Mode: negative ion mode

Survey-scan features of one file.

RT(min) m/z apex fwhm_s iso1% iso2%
8.13 320.741 2.4e1 16 - -
8.13 264.806 1.5e1 7 - -
8.13 257.820 1.2e1 9 - -
8.15 148.897 2.7e1 16 - -
8.15 363.706 2.2e1 7 - -
8.15 317.752 1.1e1 7 - -
8.15 123.965 8.1e0 5 - -
8.16 242.855 2.7e1 14 - -
8.16 158.929 1.0e1 8 - -
8.18 531.695 2.0e1 8 - -
8.18 309.774 1.7e1 7 - -
8.18 314.757 1.5e1 6 - -
8.18 100.928 1.3e1 13 - -
8.18 452.663 1.2e1 6 - -
8.20 176.854 1.6e1 10 - -
8.20 488.762 1.5e1 8 - -
8.21 204.880 2.0e1 11 - -
8.21 189.881 1.2e1 17 - -
8.23 188.879 2.3e1 19 - -
8.23 217.820 1.5e1 13 - -
8.25 301.772 2.9e1 8 - -
8.25 458.764 1.2e1 6 - -
8.26 219.821 2.4e1 28 - -
8.26 174.855 1.9e1 15 - -
8.28 262.812 3.0e1 15 - -
8.28 431.773 1.3e1 5 - -
8.30 174.887 2.3e1 5 - -
8.32 250.932 2.8e1 15 - -
8.32 366.713 2.6e1 18 - -
8.32 137.004 2.4e1 18 - -
8.32 186.880 1.5e1 12 - -
8.32 540.692 1.4e1 11 - -
8.32 324.737 1.2e1 7 - -
8.32 354.729 9.1e0 7 - -
8.33 298.784 2.7e1 18 - -
8.33 363.713 2.1e1 17 - -
8.33 163.884 1.8e1 59 - -
8.33 420.765 1.7e1 8 - -
8.33 523.664 1.7e1 13 - -
8.33 166.884 1.5e1 18 - -
8.35 220.818 2.7e1 17 - -
8.35 102.929 2.2e1 12 - -
8.37 401.795 2.0e1 26 - -
8.37 418.777 1.8e1 10 - -
8.37 675.565 1.7e1 11 - -
8.37 457.785 1.6e1 7 - -
8.37 450.654 9.9e0 9 - -
8.38 242.849 2.3e1 8 - -
8.38 294.789 1.8e1 6 - -
8.38 257.813 1.2e1 13 - -
8.40 192.883 2.0e1 26 - -
8.40 188.882 1.6e1 8 - -
8.40 117.926 1.2e1 8 - -
8.43 344.843 2.9e1 8 - -
8.43 436.663 1.5e1 10 - -
8.45 190.881 2.5e1 8 - -
8.45 492.737 2.2e1 8 - -
8.45 100.929 1.9e1 22 - -
8.45 533.690 1.9e1 10 - -
8.45 566.688 1.4e1 8 - -
8.45 449.665 1.1e1 7 - -
8.47 248.930 2.3e1 24 - -
8.47 533.706 1.1e1 8 - -
8.47 530.688 1.1e1 9 - -
8.49 303.773 3.0e1 8 - -
8.49 362.710 2.1e1 8 - -
8.49 309.768 2.1e1 6 - -
8.49 258.810 1.8e1 11 - -
8.49 176.847 1.4e1 19 - -
8.50 242.855 3.0e1 13 - -
8.50 244.849 2.5e1 8 - -
8.50 184.884 2.1e1 17 - -
8.50 239.863 1.8e1 6 - -
8.50 368.721 1.3e1 10 - -
8.50 186.883 1.3e1 9 - -
8.52 527.701 1.9e1 9 - -
8.52 441.663 1.2e1 8 - -
8.52 208.859 8.4e0 7 - -
8.54 418.771 2.4e1 11 - -
8.54 318.746 2.1e1 11 - -
8.54 316.855 2.0e1 10 - -
8.54 490.760 1.9e1 6 - -
8.54 222.815 1.8e1 7 - -
8.54 560.653 1.2e1 5 - -
8.55 115.914 2.6e1 20 - -
8.55 142.890 2.4e1 45 - -
8.55 219.821 1.7e1 14 - -
8.55 486.696 1.6e1 12 - -
8.55 549.719 8.1e0 7 - -
8.57 220.817 2.7e1 16 - -
8.57 592.615 1.7e1 7 - -
8.57 630.553 1.5e1 8 - -
8.57 214.826 1.4e1 7 - -
8.57 102.953 1.3e1 8 - -
8.59 250.930 2.7e1 8 - -
8.59 102.932 2.2e1 13 - -
8.59 322.740 1.9e1 10 - -
8.59 441.671 1.0e1 13 - -
8.60 246.926 1.9e1 30 - -
8.62 237.865 1.5e1 18 - -
8.62 117.922 1.3e1 19 - -
8.62 400.698 9.3e0 4 - -
8.64 300.782 2.9e1 10 - -
8.64 538.701 1.1e1 7 - -
8.66 220.823 2.6e1 9 - -
8.66 148.899 2.3e1 9 - -
8.66 526.661 1.4e1 9 - -
8.66 404.693 1.3e1 17 - -
8.67 244.855 2.0e1 9 - -
8.67 188.878 1.8e1 17 - -
8.67 180.939 7.1e0 8 - -
8.69 238.857 2.2e1 7 - -
8.69 360.712 2.0e1 7 - -
8.69 401.796 1.9e1 7 - -
8.69 366.721 1.8e1 17 - -
8.69 234.861 1.7e1 7 - -
8.69 176.852 1.6e1 12 - -
8.69 258.818 1.6e1 6 - -
8.69 377.705 1.4e1 6 - -
8.71 264.807 1.6e1 11 - -
8.71 180.934 1.4e1 33 - -
8.72 529.685 2.5e1 14 - -
8.72 319.745 1.4e1 11 - -
8.72 336.765 7.1e0 8 - -
8.76 260.811 1.8e1 7 - -
8.76 484.668 1.5e1 8 - -
8.76 102.962 1.4e1 18 - -
8.76 297.793 9.1e0 10 - -
8.77 174.857 2.1e1 13 - -
8.77 503.720 1.2e1 6 - -
8.79 214.821 1.8e1 18 - -
8.79 174.894 1.7e1 11 - -
8.79 430.786 1.3e1 17 - -
8.79 544.694 1.2e1 8 - -
8.79 558.625 8.1e0 5 - -
8.81 319.752 2.0e1 15 - -
8.81 217.818 2.0e1 7 - -
8.81 166.892 1.5e1 8 - -
8.81 183.003 9.1e0 4 - -
8.83 367.708 1.8e1 7 - -
8.83 238.862 1.7e1 11 - -
8.83 236.855 1.6e1 5 - -
8.83 184.886 1.5e1 7 - -
8.83 224.818 1.1e1 5 - -
8.83 401.699 9.1e0 9 - -
8.83 665.517 8.1e0 9 - -
8.84 434.664 8.1e0 9 - -
8.86 188.877 2.4e1 14 - -
8.86 318.740 1.9e1 15 - -
8.86 189.883 1.0e1 7 - -
8.88 365.702 1.7e1 7 - -
8.89 248.847 1.3e1 7 - -
8.91 340.844 2.9e1 11 - -
8.91 102.931 2.7e1 26 - -
8.91 488.766 1.8e1 14 - -
8.91 819.453 9.8e0 13 - -
8.93 344.847 2.6e1 16 - -
8.93 309.771 1.8e1 11 - -
8.93 494.699 1.5e1 7 - -
8.93 619.566 9.1e0 9 - -
8.94 219.825 1.3e1 11 - -
8.96 100.927 2.3e1 37 - -
8.98 234.867 1.4e1 5 - -
8.98 475.784 1.1e1 9 - -
9.00 457.780 1.6e1 8 - -
9.00 104.926 1.1e1 9 - -
9.01 218.823 2.6e1 53 - -
9.01 101.963 2.2e1 16 - -
9.03 217.819 1.7e1 17 - -
9.03 778.878 1.6e1 8 - -
9.05 776.879 1.7e1 10 - -
9.05 626.970 1.5e1 7 - -
9.06 782.897 2.8e1 15 - -
9.06 430.778 1.2e1 9 - -
9.08 527.696 1.8e1 17 - -
9.08 187.878 1.7e1 12 - -
9.10 298.784 2.7e1 5 - -
9.10 529.684 1.8e1 10 - -
9.10 246.928 1.5e1 8 - -
9.13 101.966 1.6e1 5 - -
9.17 188.878 1.8e1 17 - -
9.18 320.740 2.3e1 10 - -
9.18 174.892 2.0e1 26 - -
9.18 248.931 1.7e1 10 - -
9.18 102.961 1.5e1 7 - -
9.18 542.703 1.1e1 7 - -
9.18 300.859 8.5e0 8 - -
9.20 242.860 3.0e1 13 - -
9.20 340.842 2.6e1 12 - -
9.20 216.821 1.8e1 7 - -
9.20 318.745 1.8e1 8 - -
9.20 414.733 1.3e1 7 - -
9.22 358.699 1.1e1 8 - -
9.23 180.935 9.9e0 10 - -
9.25 303.775 2.6e1 11 - -
9.25 101.962 1.8e1 10 - -
9.25 560.637 1.3e1 9 - -
9.25 586.580 1.0e1 11 - -
9.27 247.812 1.0e1 11 - -
9.28 363.709 1.6e1 6 - -
9.28 422.762 1.2e1 5 - -
9.28 367.706 1.2e1 7 - -
9.30 184.887 1.9e1 20 - -
9.30 401.798 1.5e1 6 - -
9.32 320.746 2.0e1 7 - -
9.32 206.867 1.3e1 8 - -
9.32 229.810 9.1e0 9 - -
9.34 312.765 1.6e1 6 - -
9.34 102.963 1.5e1 5 - -
9.34 246.929 1.1e1 6 - -
9.34 118.921 8.1e0 9 - -
9.35 163.885 1.8e1 10 - -
9.35 204.881 1.4e1 23 - -
9.35 234.861 1.2e1 10 - -
9.35 336.757 9.3e0 9 - -
9.35 136.885 9.1e0 8 - -
9.35 447.802 7.1e0 7 - -
9.37 448.723 2.2e1 6 - -
9.37 256.820 2.0e1 14 - -
9.37 117.924 1.7e1 17 - -
9.37 219.822 1.5e1 4 - -
9.37 416.765 1.5e1 5 - -
9.37 247.932 1.1e1 17 - -
9.39 298.784 2.9e1 15 - -
9.39 190.882 2.7e1 26 - -
9.39 321.740 1.3e1 9 - -
9.40 148.897 2.4e1 31 - -
9.40 176.851 2.0e1 14 - -
9.40 297.790 1.4e1 8 - -
9.40 324.744 1.1e1 13 - -
9.42 429.787 2.7e1 13 - -
9.42 243.848 2.1e1 14 - -
9.42 188.882 1.6e1 10 - -
9.42 192.882 1.5e1 9 - -
9.42 414.728 1.2e1 7 - -
9.42 180.931 1.0e1 6 - -
9.44 301.775 2.5e1 18 - -
9.44 237.861 1.4e1 12 - -
9.44 234.866 1.4e1 7 - -
9.44 564.695 1.2e1 10 - -
9.44 294.792 1.0e1 8 - -
9.45 242.850 2.3e1 12 - -
9.45 390.785 2.2e1 5 - -
9.45 632.554 1.1e1 8 - -
9.45 236.865 9.1e0 4 - -
9.47 166.880 1.9e1 8 - -
9.47 248.930 1.4e1 9 - -
9.47 187.878 1.3e1 6 - -
9.47 533.689 1.2e1 17 - -
9.49 262.812 2.6e1 8 - -
9.49 296.787 1.7e1 11 - -
9.49 217.818 1.6e1 20 - -
9.49 163.888 1.6e1 10 - -
9.49 254.826 1.4e1 11 - -
9.49 566.687 1.1e1 6 - -
9.51 246.849 2.8e1 17 - -
9.51 492.686 1.7e1 11 - -
9.51 382.693 1.3e1 8 - -
9.51 264.802 1.2e1 9 - -
9.51 314.792 9.6e0 11 - -
9.51 282.780 7.1e0 6 - -
9.52 220.820 2.5e1 17 - -
9.52 114.934 8.1e0 8 - -
9.52 593.560 7.8e0 9 - -
9.52 104.927 7.1e0 5 - -
9.54 238.861 1.8e1 9 - -
9.54 246.924 1.5e1 12 - -
9.54 430.786 1.3e1 9 - -
9.54 395.231 1.3e1 14 - -
9.54 641.590 1.0e1 8 - -
9.56 401.800 2.4e1 15 - -
9.56 256.814 2.4e1 8 - -
9.56 260.812 2.2e1 27 - -
9.56 218.819 1.8e1 17 - -
9.56 180.937 9.1e0 8 - -
9.57 142.890 2.4e1 21 - -
9.57 102.961 1.4e1 15 - -
9.57 490.679 9.1e0 7 - -
9.57 128.925 7.1e0 13 - -
9.59 322.751 2.5e1 6 - -
9.59 244.853 2.3e1 10 - -
9.59 243.855 1.7e1 5 - -
9.59 176.888 8.6e0 8 - -
9.61 324.751 1.8e1 5 - -
9.61 188.877 1.7e1 19 - -
9.61 236.857 1.7e1 10 - -
9.61 271.853 1.2e1 11 - -
9.61 316.859 1.1e1 14 - -
9.61 136.890 9.1e0 9 - -
9.61 556.629 8.1e0 6 - -
9.63 531.709 2.5e1 14 - -
9.63 498.700 8.2e0 10 - -
9.64 300.782 2.8e1 8 - -
9.64 368.962 2.0e1 6 - -
9.64 529.687 1.6e1 6 - -
9.64 365.702 1.4e1 10 - -
9.64 420.776 1.4e1 10 - -
9.68 104.926 1.1e1 9 - -
9.68 300.863 9.6e0 10 - -
9.69 244.848 2.4e1 9 - -
9.69 638.683 1.5e1 6 - -
9.71 258.811 1.8e1 8 - -
9.73 319.747 1.5e1 10 - -
9.73 192.878 1.2e1 9 - -
9.73 182.931 8.8e0 10 - -
9.73 165.892 8.1e0 9 - -
9.74 309.767 1.6e1 12 - -
9.74 538.712 1.6e1 9 - -
9.74 186.884 1.2e1 11 - -
9.78 146.924 1.5e1 10 - -
9.78 385.793 1.2e1 10 - -
9.78 408.707 9.1e0 8 - -
9.80 250.852 1.1e1 18 - -
9.80 475.789 1.0e1 12 - -
9.81 102.962 2.4e1 10 - -
9.81 260.807 1.7e1 14 - -
9.81 607.613 9.1e0 10 - -
9.81 507.610 7.1e0 10 - -
9.83 299.777 1.9e1 20 - -
9.83 262.808 1.7e1 6 - -
9.83 142.937 6.9e0 12 - -
9.83 535.709 5.2e0 11 - -
9.85 204.877 1.7e1 10 - -
9.86 305.776 3.0e1 12 - -
9.86 174.886 2.3e1 35 - -
9.86 316.751 1.9e1 9 - -
9.86 457.778 1.1e1 5 - -
9.86 393.710 6.1e0 11 - -
9.88 243.855 2.1e1 12 - -
9.88 239.857 1.0e1 7 - -
9.90 220.820 2.5e1 7 - -
9.90 145.894 2.4e1 27 - -
9.90 601.609 1.4e1 8 - -
9.90 410.711 1.2e1 6 - -
9.90 638.684 9.3e0 8 - -
9.91 303.773 2.4e1 8 - -
9.91 298.783 2.2e1 14 - -
9.91 264.813 1.8e1 15 - -
9.91 261.810 1.6e1 7 - -
9.91 104.926 1.2e1 11 - -
9.91 554.636 1.1e1 8 - -
9.91 481.673 1.0e1 13 - -
9.91 201.888 1.0e1 18 - -
9.93 296.788 1.8e1 15 - -
9.93 365.716 1.3e1 9 - -
9.93 248.937 1.1e1 7 - -
9.93 402.787 1.1e1 8 - -
9.95 148.894 2.9e1 9 - -
9.95 342.842 2.8e1 21 - -
9.95 137.003 2.5e1 80 - -
9.95 222.817 1.8e1 7 - -
9.95 318.738 1.4e1 8 - -
9.97 401.801 1.7e1 10 - -
9.97 603.597 8.1e0 7 - -
9.98 309.772 1.4e1 15 - -
9.98 237.863 1.1e1 10 - -
9.98 206.873 9.6e0 8 - -
10.00 142.889 2.4e1 37 - -
10.00 321.735 1.4e1 8 - -
10.02 459.774 7.1e0 6 - -
10.03 462.645 8.1e0 17 - -
10.05 188.882 1.6e1 7 - -
10.07 102.928 2.6e1 7 - -
10.07 176.850 1.6e1 16 - -
10.07 346.825 1.6e1 14 - -
10.08 246.847 2.9e1 7 - -
10.08 340.845 2.6e1 13 - -
10.08 416.770 1.2e1 6 - -
10.08 318.743 1.0e1 7 - -
10.08 239.861 9.1e0 5 - -
10.10 240.861 2.7e1 6 - -
10.10 488.773 2.1e1 14 - -
10.10 296.781 1.9e1 7 - -
10.10 234.865 1.5e1 7 - -
10.12 190.883 2.6e1 20 - -
10.12 298.794 1.9e1 10 - -
10.12 184.891 1.3e1 9 - -
10.12 243.848 1.3e1 11 - -
10.12 243.811 1.1e1 11 - -
10.14 264.815 1.8e1 11 - -
10.14 248.858 1.1e1 10 - -
10.14 214.819 1.0e1 10 - -
10.15 301.777 2.3e1 6 - -
10.15 529.703 1.9e1 14 - -
10.15 527.679 1.5e1 7 - -
10.15 492.759 1.4e1 8 - -
10.15 542.713 1.3e1 7 - -
10.17 262.814 2.8e1 11 - -
10.17 242.854 2.2e1 13 - -
10.17 401.786 2.1e1 9 - -
10.17 166.885 1.5e1 29 - -
10.17 530.688 1.1e1 7 - -
10.17 180.934 1.1e1 15 - -
10.17 462.645 8.1e0 17 - -
10.19 220.819 2.5e1 37 - -
10.19 444.694 1.7e1 8 - -
10.19 246.926 1.0e1 11 - -
10.20 216.817 1.0e1 9 - -
10.22 100.928 2.6e1 40 - -
10.22 457.779 1.8e1 7 - -
